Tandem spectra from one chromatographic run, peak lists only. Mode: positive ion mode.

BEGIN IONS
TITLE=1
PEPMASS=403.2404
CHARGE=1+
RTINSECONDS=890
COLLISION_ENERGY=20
123.042 66
136.050 100
136.954 26
149.827 14
172.988 49
173.791 14
184.071 94
221.802 14
237.084 71
251.836 14
286.235 14
289.089 58
294.082 48
304.352 22
319.194 23
344.225 66
345.033 29
370.228 54
END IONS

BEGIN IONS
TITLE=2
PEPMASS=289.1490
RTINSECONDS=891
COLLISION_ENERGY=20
83.032 16
85.950 24
87.914 16
96.904 16
101.998 16
123.139 16
166.947 16
181.023 100
198.055 16
199.047 16
219.148 45
233.086 79
END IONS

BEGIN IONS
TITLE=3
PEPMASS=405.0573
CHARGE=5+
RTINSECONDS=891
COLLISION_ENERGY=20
44.049 23
45.033 46
55.056 32
57.068 47
124.997 26
128.054 27
136.044 20
139.053 22
184.070 100
185.070 24
196.047 22
219.080 30
237.156 18
262.250 41
264.266 28
289.080 22
384.107 19
405.061 51
END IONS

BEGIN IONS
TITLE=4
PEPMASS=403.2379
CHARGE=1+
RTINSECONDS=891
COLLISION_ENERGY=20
60.079 27
79.990 11
96.039 23
101.868 11
123.085 17
159.002 11
181.959 31
184.070 84
185.057 31
200.985 11
213.143 11
221.853 11
232.796 11
259.074 43
265.081 40
339.181 42
345.165 53
403.238 100
END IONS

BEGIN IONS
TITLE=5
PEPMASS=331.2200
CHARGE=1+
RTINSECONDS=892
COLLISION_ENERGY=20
56.894 9
86.962 9
133.888 9
156.945 46
182.059 9
228.176 34
236.958 9
240.864 9
268.220 9
290.284 19
331.219 100
END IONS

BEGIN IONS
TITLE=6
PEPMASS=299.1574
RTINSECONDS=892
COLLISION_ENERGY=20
59.048 76
66.039 17
71.082 100
109.941 17
150.016 17
162.077 17
198.923 17
207.092 17
216.122 17
219.858 17
223.096 17
235.205 17
238.742 17
258.323 17
END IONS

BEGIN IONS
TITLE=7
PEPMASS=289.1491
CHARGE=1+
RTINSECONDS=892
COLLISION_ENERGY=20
43.053 63
123.866 13
141.957 100
167.175 13
212.171 13
233.180 13
251.119 13
268.300 13
281.959 13
286.161 13
END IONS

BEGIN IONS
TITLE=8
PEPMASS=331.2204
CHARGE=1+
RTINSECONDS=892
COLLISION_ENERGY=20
44.015 13
91.054 37
130.064 81
158.133 44
177.993 13
190.155 13
240.111 13
244.901 39
331.219 100
END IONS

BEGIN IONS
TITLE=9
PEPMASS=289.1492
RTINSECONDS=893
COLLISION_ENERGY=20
45.034 78
64.049 20
139.167 40
141.980 20
172.071 20
175.986 100
204.782 20
206.857 20
242.120 20
255.760 20
273.104 20
280.799 20
289.146 56
END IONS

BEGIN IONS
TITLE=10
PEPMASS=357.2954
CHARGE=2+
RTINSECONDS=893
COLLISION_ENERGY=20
40.936 12
43.054 53
50.346 12
53.039 61
57.070 58
58.064 86
62.969 12
65.051 12
86.096 64
184.070 95
185.074 45
186.422 14
219.168 75
240.230 36
262.248 100
264.264 86
265.270 43
316.129 42
END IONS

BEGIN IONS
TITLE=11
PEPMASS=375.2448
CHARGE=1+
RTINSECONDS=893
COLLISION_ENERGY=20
56.957 2
91.006 2
123.041 6
155.800 2
175.080 11
224.879 2
285.746 2
289.205 2
296.124 24
296.159 4
329.203 2
375.246 100
END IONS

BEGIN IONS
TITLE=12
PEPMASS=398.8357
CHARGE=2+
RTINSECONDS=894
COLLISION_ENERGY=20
43.054 27
45.033 48
57.069 29
57.079 32
60.081 31
69.067 20
71.085 38
124.999 28
184.071 100
201.073 21
248.231 18
264.262 44
296.191 16
312.062 22
318.098 28
382.268 19
401.287 22
543.457 17
END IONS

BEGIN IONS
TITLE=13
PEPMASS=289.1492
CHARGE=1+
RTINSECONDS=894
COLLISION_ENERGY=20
100.075 100
109.993 17
126.044 17
135.113 17
169.790 17
175.013 60
175.869 17
185.123 69
189.999 19
199.815 17
221.189 56
235.740 17
254.959 17
257.984 17
END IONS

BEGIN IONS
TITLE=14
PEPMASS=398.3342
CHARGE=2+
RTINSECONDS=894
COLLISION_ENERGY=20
43.053 36
45.033 55
57.069 47
71.086 14
86.096 11
98.982 11
100.076 12
106.986 12
121.062 16
131.529 12
184.072 100
206.190 13
264.262 15
265.268 15
291.232 14
295.187 14
311.288 12
318.102 31
END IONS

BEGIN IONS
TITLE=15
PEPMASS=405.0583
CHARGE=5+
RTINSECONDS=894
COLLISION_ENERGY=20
86.095 10
107.084 12
109.100 11
124.998 29
184.070 100
185.058 19
204.996 11
218.070 12
225.093 10
249.089 10
260.074 10
262.249 30
264.267 40
288.078 10
291.061 9
396.259 11
405.055 10
527.480 9
END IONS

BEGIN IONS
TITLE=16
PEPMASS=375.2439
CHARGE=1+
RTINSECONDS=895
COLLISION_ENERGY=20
57.075 5
72.912 1
79.990 1
80.947 5
83.085 8
97.996 1
104.040 10
121.866 1
123.024 4
123.044 12
128.043 8
138.185 1
146.948 1
194.071 1
265.818 1
294.109 5
296.119 21
375.246 100
END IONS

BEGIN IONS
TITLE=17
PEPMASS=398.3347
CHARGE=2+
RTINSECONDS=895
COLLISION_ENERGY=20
41.040 14
45.033 48
57.068 17
57.083 18
61.043 12
71.085 24
86.095 15
117.068 18
121.062 19
122.095 16
156.970 13
177.124 15
184.070 100
227.123 15
271.150 11
318.107 23
381.251 19
400.290 11
END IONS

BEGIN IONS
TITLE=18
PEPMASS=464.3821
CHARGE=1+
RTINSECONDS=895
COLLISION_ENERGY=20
62.980 13
145.030 9
152.023 12
186.074 10
237.158 9
248.054 4
252.111 10
258.035 2
291.131 2
310.977 6
385.711 14
387.074 13
404.811 12
419.305 12
421.783 10
427.361 7
448.288 9
464.381 100
END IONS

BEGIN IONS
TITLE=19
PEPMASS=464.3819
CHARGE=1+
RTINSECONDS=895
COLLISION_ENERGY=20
51.957 2
64.968 2
74.963 2
92.113 2
103.077 2
109.103 2
122.104 2
136.083 7
143.957 6
185.941 11
232.029 7
264.991 3
324.870 5
366.099 15
387.076 14
413.778 15
429.253 9
464.384 100
END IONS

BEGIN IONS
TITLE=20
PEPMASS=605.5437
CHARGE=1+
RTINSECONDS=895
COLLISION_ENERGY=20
100.994 9
110.998 9
139.890 9
142.936 47
145.189 9
155.122 9
158.005 9
184.069 14
236.030 9
259.800 9
288.233 38
334.747 9
354.889 38
387.079 26
567.067 28
578.445 43
603.511 34
605.544 100
END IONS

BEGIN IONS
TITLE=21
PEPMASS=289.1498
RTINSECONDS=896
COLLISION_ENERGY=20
92.887 100
156.169 100
165.100 100
240.923 100
278.145 100
END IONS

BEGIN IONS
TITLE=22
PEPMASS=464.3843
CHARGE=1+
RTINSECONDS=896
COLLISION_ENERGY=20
46.076 2
62.981 12
99.092 2
110.099 2
122.975 8
150.978 8
155.006 9
209.117 3
264.092 10
333.167 8
337.158 12
387.076 8
405.057 6
405.090 10
418.314 9
423.370 2
452.862 5
464.381 100
END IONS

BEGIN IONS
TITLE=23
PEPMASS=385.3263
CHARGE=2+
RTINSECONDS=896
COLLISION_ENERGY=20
40.174 7
43.054 19
51.664 7
57.033 53
68.628 7
79.052 19
98.986 33
165.086 23
184.072 100
188.054 16
215.120 42
262.251 22
263.802 9
264.264 35
265.268 17
340.349 31
368.387 14
369.392 22
END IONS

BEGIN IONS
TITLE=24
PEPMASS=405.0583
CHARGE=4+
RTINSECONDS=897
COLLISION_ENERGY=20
45.032 10
57.069 14
58.073 11
71.072 16
81.069 11
104.104 12
108.086 11
123.041 30
124.996 28
184.070 100
184.885 9
184.993 12
263.254 13
264.265 15
325.104 10
332.063 14
337.162 10
347.051 14
END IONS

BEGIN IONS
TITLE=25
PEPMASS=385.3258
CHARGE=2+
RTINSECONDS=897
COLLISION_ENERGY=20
40.751 6
44.017 6
44.527 6
49.215 6
49.376 6
50.758 7
86.094 88
93.067 24
124.996 28
153.088 45
166.061 35
184.070 100
185.053 26
236.233 32
262.251 35
264.262 22
349.221 24
368.380 63
END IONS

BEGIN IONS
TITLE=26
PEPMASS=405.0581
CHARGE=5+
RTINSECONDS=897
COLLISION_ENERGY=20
43.054 42
45.034 22
55.053 42
57.069 62
58.073 26
71.072 23
86.096 19
124.998 29
131.046 31
136.043 22
184.071 100
185.011 24
185.057 22
194.188 22
262.249 55
307.092 47
326.772 25
375.046 28
END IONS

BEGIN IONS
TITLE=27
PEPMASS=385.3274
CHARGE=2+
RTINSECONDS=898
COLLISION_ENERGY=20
41.037 44
43.053 48
43.784 7
57.069 100
58.817 7
60.546 7
61.219 8
71.086 54
82.463 7
100.127 7
105.396 7
141.909 7
174.849 7
201.627 14
264.263 71
368.381 18
369.388 55
641.025 8
END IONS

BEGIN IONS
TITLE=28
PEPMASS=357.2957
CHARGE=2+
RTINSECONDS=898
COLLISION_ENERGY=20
41.038 90
41.420 12
44.251 12
45.033 66
47.244 12
47.529 12
52.602 12
55.054 53
59.991 96
73.031 21
81.068 69
116.051 55
125.000 58
184.068 100
206.891 38
211.961 33
264.263 55
358.972 67
END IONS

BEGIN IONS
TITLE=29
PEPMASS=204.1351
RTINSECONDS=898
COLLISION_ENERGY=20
43.017 20
43.022 17
44.017 3
54.041 14
54.978 3
57.934 21
61.038 14
67.025 17
76.916 3
117.059 12
118.972 12
130.064 13
145.076 15
146.069 22
149.080 17
188.104 19
189.110 49
204.134 100
END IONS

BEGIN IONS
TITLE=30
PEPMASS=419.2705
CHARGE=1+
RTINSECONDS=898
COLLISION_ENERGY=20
57.032 40
59.068 35
102.091 17
124.998 24
126.161 5
135.115 27
155.008 16
184.069 50
185.928 11
194.931 18
206.060 25
207.070 13
234.872 10
239.055 23
312.296 17
376.205 19
411.786 18
419.273 100
END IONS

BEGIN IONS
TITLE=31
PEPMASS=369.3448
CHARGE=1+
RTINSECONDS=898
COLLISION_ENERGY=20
40.968 8
45.033 100
55.057 45
58.954 8
61.965 8
64.935 8
92.004 8
93.059 8
108.036 8
134.081 8
147.116 73
161.130 21
189.161 38
253.191 29
257.218 66
289.098 41
335.991 30
369.345 53
END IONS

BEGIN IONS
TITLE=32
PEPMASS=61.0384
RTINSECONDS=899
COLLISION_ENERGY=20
47.431 100
54.943 100
END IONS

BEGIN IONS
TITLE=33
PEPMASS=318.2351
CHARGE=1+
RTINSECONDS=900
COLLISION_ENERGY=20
42.033 6
48.032 2
56.964 9
59.989 4
115.053 6
121.890 2
186.205 2
201.112 5
251.258 2
267.867 2
271.817 2
289.331 2
318.235 100
END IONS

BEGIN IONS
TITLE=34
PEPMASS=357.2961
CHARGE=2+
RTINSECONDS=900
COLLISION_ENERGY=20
41.396 10
44.050 48
45.033 38
57.070 54
59.989 39
64.016 47
71.071 54
106.840 39
184.071 62
208.204 37
236.233 61
264.265 100
276.144 46
337.294 11
341.359 34
358.973 61
359.218 47
698.582 11
END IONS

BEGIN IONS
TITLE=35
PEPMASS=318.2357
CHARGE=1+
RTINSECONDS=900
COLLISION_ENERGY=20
75.024 18
125.960 13
201.775 3
231.259 3
252.161 13
311.871 3
318.235 100
END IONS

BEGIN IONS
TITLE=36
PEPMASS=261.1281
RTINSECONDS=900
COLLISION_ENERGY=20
69.031 30
90.961 12
134.954 12
141.071 48
146.071 78
162.910 12
174.089 88
189.109 58
204.138 40
205.138 38
220.175 12
234.814 12
261.126 100
END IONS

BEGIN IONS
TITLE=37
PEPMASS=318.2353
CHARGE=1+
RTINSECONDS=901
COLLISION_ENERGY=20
67.054 10
173.108 2
173.874 2
208.946 2
273.161 2
274.264 2
301.181 16
318.235 100
END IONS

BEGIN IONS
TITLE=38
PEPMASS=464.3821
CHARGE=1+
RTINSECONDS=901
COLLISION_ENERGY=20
41.041 2
52.993 2
112.986 8
188.089 7
203.794 2
212.006 4
239.034 6
255.172 2
281.048 6
291.001 2
341.011 2
343.064 4
344.423 4
384.246 9
387.076 11
408.088 7
430.328 4
464.384 100
END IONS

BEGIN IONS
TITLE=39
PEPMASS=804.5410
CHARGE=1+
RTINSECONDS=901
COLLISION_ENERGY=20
146.980 16
148.923 18
167.014 14
184.071 100
281.999 18
364.262 17
419.163 11
489.248 13
526.323 15
597.489 11
599.495 14
606.838 11
621.477 48
622.486 18
624.561 13
745.460 18
802.680 45
804.537 60
END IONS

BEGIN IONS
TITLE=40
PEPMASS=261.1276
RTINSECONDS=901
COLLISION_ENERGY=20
105.904 3
110.932 3
142.937 14
200.126 4
204.138 26
215.787 3
233.114 14
241.949 3
244.056 3
261.126 100
END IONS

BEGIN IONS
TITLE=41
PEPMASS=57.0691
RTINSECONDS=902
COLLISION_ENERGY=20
53.233 100
END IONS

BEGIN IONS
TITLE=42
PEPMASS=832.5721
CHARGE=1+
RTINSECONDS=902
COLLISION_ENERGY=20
146.980 79
184.072 84
189.159 33
207.995 28
217.076 25
339.291 31
341.298 34
444.247 26
445.266 25
627.524 41
629.542 25
650.504 26
650.572 100
652.596 80
661.546 25
776.572 32
809.576 27
832.571 99
END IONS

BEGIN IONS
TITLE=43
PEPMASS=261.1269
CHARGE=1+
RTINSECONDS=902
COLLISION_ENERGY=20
45.034 22
51.938 35
67.891 6
204.136 52
261.127 100
END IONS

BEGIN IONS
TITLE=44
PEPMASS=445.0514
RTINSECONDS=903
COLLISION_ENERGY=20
86.880 14
142.934 50
177.144 100
194.930 44
222.228 14
225.171 65
252.318 14
268.253 15
314.073 14
315.180 55
365.097 85
394.930 14
425.390 67
426.389 45
433.651 14
443.331 58
END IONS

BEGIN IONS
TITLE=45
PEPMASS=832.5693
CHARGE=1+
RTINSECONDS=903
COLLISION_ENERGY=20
146.977 100
184.067 22
185.070 40
264.265 30
339.282 44
341.304 84
370.359 30
479.233 20
631.555 21
648.560 26
649.514 58
650.507 47
650.574 43
652.590 61
774.561 28
792.570 21
805.524 34
832.567 53
END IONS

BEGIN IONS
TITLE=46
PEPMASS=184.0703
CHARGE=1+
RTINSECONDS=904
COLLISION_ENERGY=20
60.933 100
149.143 100
175.090 100
175.898 100
END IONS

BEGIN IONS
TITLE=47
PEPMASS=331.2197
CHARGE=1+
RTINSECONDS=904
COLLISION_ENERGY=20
44.979 26
87.007 5
91.129 5
164.872 32
202.897 5
203.018 5
206.021 5
309.367 5
314.153 28
328.058 5
331.221 100
END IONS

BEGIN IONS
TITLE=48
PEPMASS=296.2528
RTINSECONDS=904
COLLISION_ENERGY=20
55.017 95
113.940 14
133.970 100
139.879 14
141.037 14
145.997 14
153.125 97
170.069 14
201.985 14
END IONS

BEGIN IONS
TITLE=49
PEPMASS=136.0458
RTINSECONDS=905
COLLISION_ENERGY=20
48.051 100
69.014 100
89.915 100
115.056 100
END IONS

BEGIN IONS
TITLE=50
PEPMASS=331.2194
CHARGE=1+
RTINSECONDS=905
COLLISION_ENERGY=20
41.038 41
78.948 9
79.003 9
81.069 33
86.941 9
135.128 9
209.938 9
228.062 9
235.931 44
238.184 9
268.954 9
271.092 9
271.252 25
297.260 32
320.191 49
331.220 100
END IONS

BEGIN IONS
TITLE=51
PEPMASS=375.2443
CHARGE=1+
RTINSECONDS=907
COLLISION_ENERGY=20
55.054 6
60.911 1
61.958 1
63.983 1
125.935 1
137.005 1
185.059 3
238.925 7
274.097 1
289.320 1
296.121 16
315.171 5
338.993 1
357.292 6
375.246 100
END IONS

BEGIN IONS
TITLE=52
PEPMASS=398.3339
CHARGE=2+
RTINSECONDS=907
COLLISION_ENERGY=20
41.039 19
43.054 21
45.033 93
55.053 34
57.070 50
60.096 18
61.038 16
71.086 20
72.086 20
121.067 13
133.083 14
159.337 19
184.070 100
185.076 14
250.245 18
261.862 14
264.262 36
265.266 25
END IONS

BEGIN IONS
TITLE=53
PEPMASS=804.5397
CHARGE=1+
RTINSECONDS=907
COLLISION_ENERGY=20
60.044 10
109.100 9
124.997 20
146.980 28
184.071 100
420.037 9
465.233 8
600.504 9
619.540 9
621.483 21
622.481 26
623.491 10
625.504 10
689.576 8
776.589 10
780.540 13
802.678 27
804.538 76
END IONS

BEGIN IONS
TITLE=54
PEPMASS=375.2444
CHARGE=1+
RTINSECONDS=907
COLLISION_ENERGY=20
90.898 1
138.840 1
152.991 1
171.033 1
172.047 3
211.030 2
216.071 1
225.747 1
241.001 1
265.096 1
290.725 1
296.125 4
307.809 1
326.880 1
333.147 1
350.403 1
375.245 100
END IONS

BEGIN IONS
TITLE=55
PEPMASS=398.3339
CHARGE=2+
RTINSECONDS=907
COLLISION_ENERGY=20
43.054 19
45.032 22
55.054 20
57.070 10
60.079 13
61.039 7
83.085 10
98.982 10
184.071 100
207.207 9
262.248 18
264.264 27
271.149 13
310.302 8
318.101 13
327.119 11
337.198 7
348.355 7
END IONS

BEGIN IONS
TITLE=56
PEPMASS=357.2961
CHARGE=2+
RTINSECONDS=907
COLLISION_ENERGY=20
41.038 41
59.989 38
70.064 66
83.085 45
166.059 48
177.884 48
184.069 100
185.071 58
186.070 29
207.103 63
237.246 24
262.248 25
264.266 22
299.159 66
299.297 18
359.218 61
368.960 11
430.296 43
END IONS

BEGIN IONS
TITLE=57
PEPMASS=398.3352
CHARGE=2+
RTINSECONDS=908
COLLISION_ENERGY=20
43.055 22
45.033 100
57.073 29
60.079 30
89.059 20
107.085 21
124.998 20
133.570 20
184.069 33
189.963 14
205.022 13
209.206 13
211.094 17
262.250 13
264.264 45
266.275 16
319.193 18
343.129 16
END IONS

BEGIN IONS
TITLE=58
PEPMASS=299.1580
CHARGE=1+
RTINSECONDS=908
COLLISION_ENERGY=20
57.070 64
126.002 12
138.947 72
158.115 12
164.197 12
177.205 12
184.781 12
203.901 12
215.884 47
233.965 12
241.880 12
260.236 38
278.208 12
297.106 12
297.257 12
299.156 100
END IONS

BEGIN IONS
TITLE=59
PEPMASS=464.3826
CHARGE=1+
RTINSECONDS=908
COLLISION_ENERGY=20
46.957 2
57.011 2
61.092 2
74.084 2
83.899 2
102.885 2
109.033 2
112.959 7
216.238 2
256.029 2
297.055 6
302.248 2
367.102 8
387.089 8
425.783 6
435.296 9
461.110 6
464.380 100
END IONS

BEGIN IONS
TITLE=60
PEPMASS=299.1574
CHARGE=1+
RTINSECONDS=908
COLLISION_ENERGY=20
40.026 7
45.060 7
147.116 42
286.113 7
295.064 7
299.156 100
END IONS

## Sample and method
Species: Homo sapiens
Acquired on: Bruker TIMS tof MS
Extract: untreated raw urine
Material: urine
This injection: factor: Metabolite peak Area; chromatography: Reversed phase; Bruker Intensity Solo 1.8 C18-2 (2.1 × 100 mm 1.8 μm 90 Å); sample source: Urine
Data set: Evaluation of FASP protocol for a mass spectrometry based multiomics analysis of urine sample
